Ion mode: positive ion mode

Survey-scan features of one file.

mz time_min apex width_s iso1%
487.359 14.67 1.4e1 5 -
647.635 14.67 1.3e1 5 -
480.459 14.68 3.4e1 4 -
270.092 14.68 3.3e1 9 -
532.478 14.68 3.1e1 6 -
538.518 14.68 3.1e1 3 -
184.986 14.69 7.2e1 5 -
637.300 14.69 5.7e1 5 -
115.963 14.69 2.6e1 7 -
284.913 14.69 2.3e1 7 -
546.491 14.69 2.2e1 2 -
565.543 14.69 1.2e1 3 -
508.476 14.70 4.6e1 8 -
520.491 14.70 3.4e1 5 -
568.581 14.70 2.8e1 4 -
550.521 14.70 2.7e1 3 -
622.624 14.70 2.5e1 5 -
544.477 14.70 1.6e1 3 -
563.531 14.71 1.9e1 10 -
110.019 14.71 1.8e1 6 -
541.547 14.71 1.5e1 2 -
137.959 14.71 1.3e1 8 -
440.431 14.71 1.1e1 6 -
223.984 14.71 3.7e1 7 -
620.600 14.71 2.6e1 5 -
479.455 14.71 1.2e1 5 -
536.513 14.72 4.3e1 4 -
496.479 14.72 3.8e1 4 -
606.588 14.72 3.3e1 5 -
524.502 14.72 3.2e1 4 -
674.639 14.72 1.8e1 4 -
141.953 14.72 1.7e1 4 -
507.269 14.72 1.5e1 3 -
686.649 14.72 1.2e1 2 -
157.083 14.73 2.5e1 9 -
526.539 14.73 2.1e1 4 -
583.594 14.73 1.4e1 5 -
647.605 14.73 1.2e1 5 -
466.264 14.74 5.1e1 4 -
140.996 14.74 5.0e1 5 -
508.490 14.74 4.4e1 5 -
117.956 14.74 1.6e1 3 -
125.969 14.74 1.5e1 6 -
666.683 14.74 1.2e1 3 -
548.520 14.75 3.3e1 7 -
588.540 14.75 2.5e1 5 -
526.527 14.75 2.1e1 8 -
593.563 14.75 2.1e1 3 -
413.272 14.75 1.8e1 7 -
178.994 14.75 1.3e1 4 -
482.468 14.76 3.8e1 9 -
567.554 14.76 1.8e1 5 -
510.492 14.76 3.8e1 9 -
492.444 14.76 3.3e1 7 -
622.612 14.76 2.6e1 4 -
521.490 14.76 2.3e1 5 -
646.632 14.76 2.1e1 7 -
103.958 14.76 1.2e1 2 -
578.561 14.77 3.7e1 11 60
632.612 14.77 2.6e1 4 -
644.606 14.77 2.0e1 11 -
452.415 14.77 1.9e1 4 -
497.467 14.77 1.7e1 5 -
499.494 14.77 1.1e1 2 -
592.576 14.78 3.9e1 15 -
478.440 14.78 2.1e1 3 -
688.642 14.78 1.6e1 5 -
538.530 14.79 3.8e1 6 -
540.191 14.79 2.6e1 6 -
602.553 14.80 3.0e1 5 -
674.661 14.80 2.0e1 3 -
549.516 14.80 1.4e1 5 -
673.619 14.80 1.3e1 5 -
524.512 14.81 3.4e1 6 -
507.264 14.81 3.0e1 3 -
245.879 14.81 2.7e1 8 -
676.674 14.81 2.4e1 4 -
547.505 14.81 2.3e1 5 -
558.486 14.81 2.3e1 3 -
591.566 14.81 1.9e1 10 -
476.429 14.81 1.8e1 5 -
224.985 14.81 1.5e1 4 -
670.648 14.81 1.4e1 5 -
156.988 14.81 1.3e1 3 -
496.481 14.82 4.5e1 4 -
270.095 14.82 4.3e1 9 -
532.480 14.82 3.8e1 9 -
284.907 14.82 3.0e1 6 -
454.432 14.82 2.1e1 10 -
617.567 14.82 1.8e1 5 -
566.560 14.82 4.7e1 7 -
562.525 14.82 3.9e1 11 -
541.540 14.82 1.4e1 3 -
448.253 14.83 4.6e1 16 -
564.540 14.83 3.9e1 9 -
562.533 14.83 3.6e1 5 -
700.659 14.83 1.4e1 5 -
311.257 14.84 6.4e1 6 -
550.533 14.84 4.6e1 9 -
594.581 14.84 3.9e1 7 -
544.481 14.84 2.4e1 6 -
470.475 14.84 2.2e1 6 -
628.583 14.84 1.7e1 10 -
528.455 14.84 1.2e1 4 -
673.639 14.84 1.2e1 7 -
117.955 14.84 1.2e1 3 -
536.514 14.85 4.9e1 8 -
576.547 14.85 4.5e1 13 -
580.578 14.85 4.3e1 10 -
590.568 14.85 3.8e1 5 -
526.532 14.85 3.6e1 6 -
606.594 14.85 3.6e1 3 -
468.460 14.85 3.4e1 3 -
549.507 14.85 2.7e1 10 -
639.132 14.85 1.9e1 3 -
466.260 14.86 4.8e1 17 27
620.598 14.86 4.7e1 4 -
600.560 14.86 2.0e1 3 -
927.235 14.86 1.2e1 4 -
282.277 14.87 5.4e1 6 -
618.596 14.87 3.1e1 7 -
624.634 14.87 2.3e1 3 -
523.496 14.87 2.3e1 14 -
270.597 14.87 1.2e1 4 -
558.498 14.87 2.7e1 6 -
551.533 14.87 2.6e1 11 -
464.415 14.87 1.9e1 8 -
539.184 14.88 6.8e1 12 -
492.451 14.88 3.5e1 3 -
504.453 14.88 2.7e1 8 -
507.473 14.88 1.9e1 4 -
577.548 14.88 1.9e1 4 -
656.600 14.88 1.9e1 4 -
486.509 14.88 1.8e1 2 -
533.486 14.88 1.7e1 8 -
685.652 14.88 1.2e1 5 -
498.485 14.89 3.8e1 7 -
616.584 14.89 2.5e1 4 -
631.592 14.89 1.5e1 5 -
466.419 14.90 2.6e1 8 -
157.085 14.90 2.2e1 7 -
312.255 14.90 1.5e1 7 -
587.525 14.90 1.4e1 6 -
603.575 14.90 1.2e1 4 -
518.471 14.91 4.5e1 7 -
527.221 14.91 3.8e1 3 -
632.598 14.91 2.8e1 17 -
490.430 14.91 2.5e1 13 -
284.905 14.91 2.3e1 6 -
137.969 14.91 1.4e1 2 -
494.465 14.92 5.2e1 17 -
574.524 14.92 3.2e1 13 -
644.591 14.92 2.6e1 8 -
138.973 14.92 2.6e1 8 -
525.514 14.92 2.5e1 3 -
513.515 14.92 1.3e1 3 -
188.975 14.92 1.2e1 4 -
145.955 14.93 4.5e1 7 -
618.594 14.93 3.3e1 3 -
596.603 14.93 3.2e1 10 -
648.637 14.93 3.2e1 6 -
464.429 14.93 1.6e1 8 -
653.670 14.93 1.1e1 6 -
508.479 14.93 5.4e1 7 -
550.525 14.93 4.9e1 5 -
582.588 14.93 3.7e1 4 -
692.676 14.93 2.1e1 4 -
690.682 14.93 1.9e1 4 -
442.438 14.93 1.6e1 5 -
712.661 14.93 1.4e1 4 -
449.252 14.93 1.4e1 5 -
243.884 14.94 6.6e1 24 25
313.270 14.94 3.9e1 4 -
509.486 14.94 3.2e1 7 -
484.479 14.94 3.0e1 5 -
492.445 14.94 3.0e1 4 -
167.988 14.94 1.2e1 5 -
532.486 14.95 4.4e1 8 -
621.613 14.95 2.5e1 6 -
628.581 14.95 2.5e1 5 -
497.480 14.95 2.4e1 4 -
691.672 14.95 1.3e1 4 -
573.534 14.95 1.2e1 4 -
290.606 14.95 1.2e1 9 -
182.958 14.96 6.3e1 5 -
560.505 14.96 4.2e1 5 -
588.542 14.96 4.0e1 9 -
448.246 14.96 3.8e1 5 -
270.097 14.96 3.3e1 6 -
556.559 14.96 2.2e1 7 -
607.179 14.96 1.9e1 6 -
677.661 14.96 1.6e1 4 -
534.494 14.97 5.9e1 18 -
470.453 14.97 2.6e1 4 -
101.010 14.97 2.4e1 3 -
156.989 14.97 1.4e1 3 -
572.524 14.98 3.0e1 5 -
595.589 14.98 2.7e1 6 -
647.617 14.98 2.3e1 3 -
513.522 14.98 2.0e1 7 -
524.509 14.98 5.0e1 9 -
634.625 14.98 4.7e1 13 -
540.533 14.98 4.4e1 6 -
554.547 14.98 4.2e1 3 -
606.585 14.98 4.1e1 7 -
526.519 14.98 4.0e1 5 -
602.562 14.98 3.3e1 5 -
581.580 14.98 2.8e1 11 -
495.474 14.98 2.5e1 9 -
542.552 14.98 2.2e1 4 -
680.702 14.98 2.2e1 3 -
102.506 14.98 1.1e1 3 -
552.540 14.99 5.4e1 17 -
623.604 14.99 2.2e1 4 -
516.459 14.99 1.9e1 5 -
564.547 15.00 5.3e1 12 -
541.189 15.00 4.3e1 14 -
313.274 15.00 3.1e1 4 -
616.569 15.00 2.9e1 4 -
676.652 15.00 2.5e1 11 -
540.179 15.00 1.8e1 10 -
117.962 15.00 1.7e1 8 -
647.436 15.00 1.5e1 10 -
514.526 15.00 1.4e1 5 -
103.958 15.00 1.3e1 7 -
183.967 15.00 1.3e1 4 -
138.976 15.01 3.7e1 4 -
245.883 15.01 3.4e1 5 -
478.434 15.01 2.2e1 5 -
101.964 15.01 1.5e1 14 -
555.545 15.02 2.5e1 4 -
538.535 15.03 5.3e1 5 -
634.615 15.03 4.6e1 5 -
144.982 15.03 4.6e1 11 -
506.254 15.03 7.2e1 29 -
539.184 15.03 7.0e1 16 -
586.536 15.03 3.0e1 5 -
624.622 15.03 2.9e1 7 -
573.509 15.03 1.9e1 4 -
684.624 15.03 1.7e1 5 -
440.425 15.03 1.6e1 5 -
576.545 15.04 5.1e1 10 -
284.910 15.04 3.2e1 23 -
100.961 15.04 2.0e1 10 -
700.657 15.04 1.6e1 7 -
510.500 15.05 6.0e1 4 -
638.649 15.05 3.4e1 11 -
617.572 15.05 2.3e1 4 -
573.522 15.05 2.0e1 5 -
113.515 15.05 1.4e1 6 -
646.616 15.06 3.5e1 7 -
549.504 15.06 3.4e1 4 -
644.609 15.06 3.3e1 6 -
563.537 15.06 3.2e1 6 -
650.643 15.06 3.1e1 3 -
630.592 15.06 3.1e1 6 -
448.252 15.06 3.0e1 5 -
572.514 15.06 2.9e1 10 -
666.662 15.06 2.8e1 4 -
633.608 15.06 2.5e1 6 -
481.459 15.06 1.9e1 4 -
603.407 15.06 1.7e1 4 -
442.435 15.06 1.5e1 5 -
493.453 15.06 1.4e1 4 -
313.903 15.06 1.2e1 5 -
671.636 15.06 1.2e1 3 -
606.600 15.07 5.9e1 3 -
620.602 15.07 4.8e1 9 -
101.506 15.07 3.2e1 11 -
484.488 15.07 3.1e1 2 -
635.626 15.07 2.8e1 4 -
535.513 15.07 2.6e1 3 -
554.421 15.07 2.6e1 4 -
508.279 15.07 2.1e1 5 -
137.962 15.07 1.8e1 4 -
241.885 15.07 1.8e1 7 -
665.660 15.07 1.8e1 7 -
508.485 15.08 6.1e1 17 -
552.533 15.08 5.1e1 3 -
521.487 15.08 2.7e1 9 -
183.961 15.08 2.1e1 11 -
483.470 15.08 1.8e1 4 -
659.601 15.08 1.5e1 4 -
580.188 15.08 1.4e1 6 -
136.015 15.08 1.2e1 8 -
223.986 15.09 5.8e1 6 -
498.493 15.09 5.0e1 10 -
492.453 15.09 3.7e1 5 -
652.654 15.09 3.6e1 5 -
605.569 15.09 3.0e1 12 -
453.780 15.09 2.6e1 3 -
611.605 15.09 2.5e1 6 -
649.616 15.09 2.2e1 4 -
113.966 15.09 2.0e1 5 -
599.486 15.09 1.9e1 3 -
499.506 15.09 1.5e1 5 -
987.502 15.09 1.4e1 7 -
354.921 15.09 1.3e1 4 -
186.977 15.09 5.4e1 12 -
554.562 15.09 4.4e1 6 -
568.569 15.09 4.0e1 5 -
672.629 15.09 2.8e1 9 -
597.591 15.09 2.2e1 3 -
516.457 15.09 1.7e1 4 -
524.509 15.10 7.4e1 6 -
506.258 15.10 6.4e1 5 -
452.418 15.10 2.2e1 3 -
597.603 15.10 2.2e1 5 -
443.325 15.10 2.0e1 3 -
156.991 15.10 1.7e1 8 -
520.481 15.11 6.2e1 5 -
186.979 15.11 5.8e1 19 -
634.611 15.11 4.1e1 3 -
660.625 15.11 3.8e1 13 58
561.516 15.11 3.7e1 8 -
101.010 15.11 3.1e1 12 -
542.556 15.11 3.0e1 14 -
117.964 15.11 2.9e1 9 -
575.533 15.11 2.8e1 8 -
720.709 15.11 1.3e1 4 -
582.593 15.12 4.6e1 8 -
593.568 15.12 3.2e1 4 -
559.379 15.12 2.7e1 7 -
485.485 15.12 1.4e1 3 -
551.530 15.13 4.5e1 9 -
504.450 15.13 3.5e1 7 -
448.244 15.13 3.2e1 4 -
541.548 15.13 3.1e1 5 -
690.679 15.13 2.3e1 11 -
143.073 15.13 2.1e1 5 -
689.665 15.13 1.7e1 3 -
102.507 15.13 1.6e1 5 -
448.394 15.13 1.2e1 5 -
165.991 15.14 4.5e1 7 -
142.989 15.14 4.4e1 18 -
565.545 15.14 3.6e1 10 -
113.965 15.14 2.1e1 11 -
433.229 15.14 1.7e1 5 -
467.440 15.14 1.4e1 8 -
494.461 15.14 5.3e1 4 -
610.612 15.14 4.3e1 10 -
596.613 15.14 4.2e1 3 -
588.548 15.14 4.1e1 10 61
630.580 15.14 3.9e1 10 -
716.691 15.14 1.4e1 7 -
178.991 15.14 1.4e1 8 -
538.532 15.15 7.3e1 3 -
592.574 15.15 5.8e1 16 -
616.573 15.15 4.3e1 4 -
575.522 15.15 2.9e1 8 -
146.983 15.15 2.3e1 7 -
469.455 15.15 1.7e1 9 -
505.464 15.15 1.5e1 4 -
542.201 15.15 1.3e1 4 -
527.226 15.16 5.9e1 11 -
608.606 15.16 5.9e1 16 -
549.515 15.16 3.7e1 14 -
614.553 15.16 3.5e1 3 -
530.465 15.16 3.4e1 8 -
600.541 15.16 3.3e1 3 -
183.958 15.16 1.6e1 5 -
595.214 15.16 1.5e1 6 -
115.965 15.17 6.2e1 38 -
606.585 15.17 5.3e1 6 -
101.507 15.17 5.1e1 18 -
482.463 15.17 4.7e1 8 -
110.018 15.17 3.0e1 18 -
527.522 15.17 2.0e1 4 -
570.593 15.17 1.9e1 5 -
655.589 15.17 1.3e1 4 -
595.588 15.18 3.2e1 15 -
509.486 15.18 3.1e1 8 -
597.617 15.18 2.7e1 5 -
495.465 15.18 2.6e1 4 -
167.985 15.18 2.0e1 8 -
101.966 15.18 1.9e1 14 -
125.974 15.18 1.5e1 4 -
586.526 15.19 3.4e1 10 -
619.595 15.19 2.8e1 8 -
578.202 15.19 2.0e1 5 -
464.412 15.19 1.8e1 4 -
302.892 15.19 1.4e1 4 -
658.615 15.20 4.3e1 7 -
468.446 15.20 4.1e1 2 -
515.350 15.20 4.0e1 11 -
535.503 15.20 3.4e1 2 -
644.614 15.20 3.0e1 4 -
117.959 15.20 2.7e1 4 -
661.648 15.20 2.1e1 3 -
692.679 15.20 1.9e1 5 -
137.968 15.20 1.8e1 5 -
540.546 15.20 5.7e1 4 -
637.644 15.20 2.8e1 6 -
453.784 15.20 2.6e1 12 -
499.501 15.20 2.4e1 13 -
665.662 15.20 2.4e1 5 -
486.497 15.20 2.3e1 3 -
704.701 15.20 2.3e1 6 -
500.509 15.20 2.1e1 3 -
585.512 15.20 1.5e1 5 -
